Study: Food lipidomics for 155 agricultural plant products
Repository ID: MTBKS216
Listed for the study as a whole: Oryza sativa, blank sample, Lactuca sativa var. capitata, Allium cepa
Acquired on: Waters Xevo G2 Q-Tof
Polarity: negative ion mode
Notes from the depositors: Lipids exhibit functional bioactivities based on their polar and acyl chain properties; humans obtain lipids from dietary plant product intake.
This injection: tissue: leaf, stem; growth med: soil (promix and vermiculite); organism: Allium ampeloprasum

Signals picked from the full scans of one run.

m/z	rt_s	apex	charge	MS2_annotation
734.481	217	1.6e3	-
843.415	218	4.6e3	-
805.510	218	1.7e3	1
717.472	218	1.2e3	-
830.523	218	8.6e2	-
1522.021	218	8.6e2	-
769.503	219	4.9e3	-
1562.011	219	3.2e3	-
1564.015	219	1.5e3	-
817.515	220	3.9e4	1
707.465	220	5.1e3	-
820.518	220	2.2e3	-
100.933	220	7.9e2	-
983.595	222	2.8e4	1
937.588	222	2.7e3	-
681.448	222	1.9e3	-
836.523	225	7.9e3	1
858.547	225	2.2e3	-
844.540	225	1.5e3	-
158.975	225	1.2e3	-
1518.029	225	1.1e3	1
819.527	227	6.4e5	1
758.542	227	1.5e4	-
824.546	227	1.3e4	1	PC 36:5, C44H78NO8P [M+HCOO]-
773.522	227	1.1e4	-
1595.060	227	9.8e3	-
809.499	227	4.7e3	1
746.507	229	2.9e4	1
793.516	229	1.5e4	1	SQDG 32:0, C41H78O12S [M-H]-
1493.015	229	6.7e3	-
683.465	229	3.9e3	-
1523.053	229	1.5e3	-
959.597	231	1.3e5	1
913.590	231	1.1e4	-
709.482	231	6.5e3	1
998.616	231	1.1e3	-
985.613	233	1.9e4	1
719.490	233	1.2e4	1	PG 32:1, C38H73O10P [M-H]-
977.584	233	2.0e3	1
999.621	233	1.4e3	-
771.521	233	1.3e3	-
837.541	235	8.9e2	-
800.546	237	3.2e4	1	PC 34:3, C42H78NO8P [M+HCOO]-
721.503	237	3.0e4	1	PG 32:0, C38H75O10P [M-H]-
821.543	238	7.7e4	-
826.563	238	6.8e4	1
712.493	238	2.0e4	1	PE 34:3, C39H72NO8P [M-H]-
823.549	238	1.1e4	-
383.353	238	3.1e3	-
775.541	238	1.9e3	-
1494.067	238	1.6e3	-
840.578	238	1.5e3	-
812.520	238	1.2e3	1
839.546	238	8.0e2	-
738.510	240	4.4e4	1	PE 36:4, C41H74NO8P [M-H]-
747.521	240	2.2e4	1	PG 34:1, C40H77O10P [M-H]-
685.482	240	1.1e4	1	C38H70O8P-
1462.027	240	1.5e3	-
1464.025	240	7.9e2	-
961.615	244	2.4e4	1
486.433	244	2.0e4	-
842.546	244	1.8e3	1
776.547	244	1.4e3	-
964.622	244	1.2e3	-
699.495	246	1.0e3	-
764.525	246	8.8e2	-
917.565	247	1.1e3	-
773.535	248	2.6e3	1
836.566	248	8.3e2	-
802.563	249	8.4e4	1
797.545	249	3.1e4	1
1560.122	249	3.1e3	1
742.540	249	2.5e3	-
816.576	249	1.3e3	1
1467.054	250	3.1e3	-
1469.059	250	1.4e3	-
714.510	251	9.8e4	1	PE 34:2, C39H74NO8P [M-H]-
823.561	251	2.9e4	1
1493.070	251	5.9e3	1
612.536	251	4.1e3	-
1472.075	251	3.8e3	1
815.536	251	9.5e2	-
987.631	253	9.1e3	1
813.535	253	1.9e3	-
840.549	253	1.7e3	1
828.579	255	2.3e4	1
1498.096	255	1.2e3	-
687.493	255	1.1e3	-
741.531	257	3.2e3	-
749.536	258	7.7e3	1
849.579	258	1.8e3	-
963.631	258	1.8e3	-
967.510	258	1.5e3	-
180.837	258	1.1e3	-
178.842	259	3.1e3	-
176.843	259	1.3e3	-
180.840	259	1.1e3	-
768.551	260	1.4e3	-
818.558	260	1.1e3	-
766.543	261	7.0e3	-
531.447	261	1.3e3	-
842.583	261	7.9e2	1
854.594	262	3.4e3	1
789.535	262	2.5e3	1
799.561	263	1.7e4	1
816.562	263	2.7e3	1
792.542	263	1.3e3	1
411.383	263	1.3e3	-
728.530	263	1.2e3	-
782.542	263	1.1e3	-
713.512	263	9.7e2	-
913.540	263	9.2e2	-
100.933	264	1.1e3	-
1005.509	265	8.3e2	-
1065.492	266	7.2e3	1
969.512	266	3.3e3	-
942.498	266	1.5e3	1
951.516	268	3.3e5	1
965.529	268	8.9e3	1
1068.504	268	1.7e3	1
717.540	268	1.4e3	-
197.809	268	8.6e2	-
989.540	269	2.3e3	-
716.520	269	2.1e3	-
195.811	269	8.7e2	-
990.533	270	2.9e3	1
804.575	271	8.5e3	1
514.462	271	1.8e3	-
825.573	272	9.7e3	1
815.545	274	2.2e3	1
842.571	275	1.1e3	-
742.539	276	1.2e4	1
830.592	277	1.2e4	1	PC 36:2, C44H84NO8P [M+HCOO]-
802.566	279	2.5e3	-
768.558	279	2.3e3	-
367.359	279	2.2e3	1
581.527	280	4.6e3	1
801.576	280	1.7e3	-
820.559	280	1.2e3	1
856.609	280	2.2e3	1
943.487	282	1.2e3	-
951.514	283	2.2e4	1
969.504	283	2.3e3	-
493.462	283	1.3e3	1
968.506	283	1.4e3	-
989.549	283	8.6e2	-
1065.494	284	2.3e3	1
774.599	284	1.3e3	-
847.578	285	7.8e2	-
180.839	286	8.4e2	-
176.844	287	1.3e3	-
970.510	287	9.7e2	-
860.648	288	1.2e4	1	C46H89NO10 [M+HCOO]-
850.619	288	6.6e3	1	C46H89ClNO10-
877.641	288	4.3e3	1
974.624	288	2.6e3	1
827.588	288	2.3e3	1
912.612	288	2.1e3	1
928.644	288	9.6e2	1
814.645	289	5.8e3	1	C46H89NO10 [M-H]-
974.629	289	2.7e3	1
826.556	289	8.1e2	-
828.580	289	1.4e3	-
899.659	289	9.1e2	1
997.525	292	1.2e3	-
969.528	292	8.2e2	-
197.805	292	8.7e2	-
826.563	293	8.8e2	1
758.606	293	9.8e2	1
109.039	293	1.2e3	-
1212.789	294	1.2e3	-
970.516	294	9.5e2	-
450.351	294	1.3e3	-
938.524	294	1.1e3	-
935.517	294	6.8e3	1
952.511	295	1.1e3	1
998.520	295	1.7e3	-
197.807	295	1.1e3	-
997.520	296	1.7e3	-
158.975	297	1.3e3	-
842.645	297	9.4e2	-
832.610	298	1.4e3	-
542.495	299	1.4e4	1
588.499	299	4.4e3	1
891.655	301	9.5e2	1
568.511	302	2.9e3	1
998.523	302	1.1e3	1
828.652	302	9.6e2	-
109.041	302	9.5e2	-
671.474	302	8.7e2	1
951.512	302	7.9e2	-
874.663	302	1.5e3	1
614.519	302	1.4e3	1
864.636	303	1.7e3	1
770.572	303	3.7e3	-
830.587	303	9.1e2	-
972.530	304	9.4e2	-
999.520	304	8.8e2	-
953.530	304	2.4e3	1
771.575	304	1.9e3	-
